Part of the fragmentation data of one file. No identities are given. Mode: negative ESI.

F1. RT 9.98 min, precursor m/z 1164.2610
strong (>30%): 51.0768 66.9994 772.5189 945.9616 991.9217

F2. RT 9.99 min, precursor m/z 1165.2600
strong (>30%): 60.9701 61.9884 76.9948 203.1226 309.0216 359.3965 430.2558 454.8454 784.2170 1003.2653 1031.2642

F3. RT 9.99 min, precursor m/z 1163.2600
strong (>30%): 70.0979 92.8951 122.8492 181.9100 522.2577 536.3494 632.9188

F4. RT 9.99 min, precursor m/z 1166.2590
strong (>30%): 54.0587 62.9476 86.0007 161.9274 473.8723

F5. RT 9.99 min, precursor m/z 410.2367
strong (>30%): 410.2371
medium (5-30%): 60.0632 133.0582 265.1494 274.1850
weak (<5%): 161.0663 171.8577 174.7840 204.8207

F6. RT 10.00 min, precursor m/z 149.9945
strong (>30%): 106.0048 149.9946
medium (5-30%): 121.9997
weak (<5%): 97.9884

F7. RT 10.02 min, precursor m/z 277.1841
strong (>30%): 277.1843
weak (<5%): 54.2914 55.6042 65.7153 79.9575 83.8774 137.4760 139.7824 140.5999 227.6129 229.5020

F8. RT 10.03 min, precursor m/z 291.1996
strong (>30%): 291.2002
medium (5-30%): 79.9574
weak (<5%): 99.9035 233.0595

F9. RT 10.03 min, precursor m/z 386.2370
strong (>30%): 386.2373
weak (<5%): 55.0291 79.9574 106.9808 203.1280 214.8149 345.1394

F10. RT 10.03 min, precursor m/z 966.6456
strong (>30%): 181.0540
medium (5-30%): 96.9602
weak (<5%): 79.9731 103.9099 133.9858 165.1732 236.1893 528.0430 574.1818 670.2317 817.2285

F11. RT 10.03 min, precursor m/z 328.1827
strong (>30%): 328.1830
weak (<5%): 154.0069 185.0082 236.2589

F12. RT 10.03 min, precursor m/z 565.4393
strong (>30%): 74.0287 109.1460 149.9886 302.9663 350.0134 493.1100 565.4451

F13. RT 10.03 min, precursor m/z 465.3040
strong (>30%): 465.3046
medium (5-30%): 96.9602
weak (<5%): 51.7011

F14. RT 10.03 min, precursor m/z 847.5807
strong (>30%): 61.9884
medium (5-30%): 279.2332
weak (<5%): 78.9592 168.0432 283.2643 305.2487 797.6548

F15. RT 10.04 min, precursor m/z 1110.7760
strong (>30%): 325.1841
weak (<5%): 326.1870

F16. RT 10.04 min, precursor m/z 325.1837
strong (>30%): 325.1843

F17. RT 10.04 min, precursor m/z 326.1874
strong (>30%): 68.0636 97.9855 138.0123 153.8622 164.9646 185.0084 186.0120 191.0959 230.2679 230.8377 258.1714 262.2241

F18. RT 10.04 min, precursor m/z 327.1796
strong (>30%): 51.0521 71.8962 75.0089 97.0688 107.9072 140.0603 157.9766 191.1114 269.0352

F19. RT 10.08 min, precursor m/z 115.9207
strong (>30%): 115.9207
weak (<5%): 99.9259

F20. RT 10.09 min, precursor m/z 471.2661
strong (>30%): 471.2672
weak (<5%): 72.0700 75.9534 89.1175 200.0973 275.0408 294.7107

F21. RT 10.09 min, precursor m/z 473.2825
strong (>30%): 473.2824
weak (<5%): 52.5876

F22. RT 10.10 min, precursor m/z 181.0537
strong (>30%): 96.9601 181.0540

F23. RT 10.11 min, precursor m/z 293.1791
strong (>30%): 293.1792
medium (5-30%): 96.9602

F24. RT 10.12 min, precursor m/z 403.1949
strong (>30%): 403.1949
weak (<5%): 63.0533 64.9642 94.9918 139.0888 149.8933 174.8038 220.0043 221.2187 236.2232 289.0536 290.0619

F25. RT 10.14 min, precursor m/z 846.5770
strong (>30%): 61.9884
medium (5-30%): 168.0430 283.2639 284.2675 305.2487 306.2524 797.5727 797.6563
weak (<5%): 78.9592 168.9289 279.2331 559.9518

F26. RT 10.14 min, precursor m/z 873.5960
strong (>30%): 61.9884
weak (<5%): 242.9098 254.2156 305.2493 514.3364

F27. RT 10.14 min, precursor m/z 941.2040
strong (>30%): 181.0538
medium (5-30%): 99.0615 242.9976 249.1112 300.0815 436.7401 458.3365 459.7621 515.7427

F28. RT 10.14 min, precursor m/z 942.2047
strong (>30%): 158.9754 197.7624 219.8012 291.1993 636.5183

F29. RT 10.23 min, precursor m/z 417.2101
strong (>30%): 417.2110
weak (<5%): 289.0541 290.0619

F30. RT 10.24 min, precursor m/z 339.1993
strong (>30%): 339.2000
weak (<5%): 183.0121
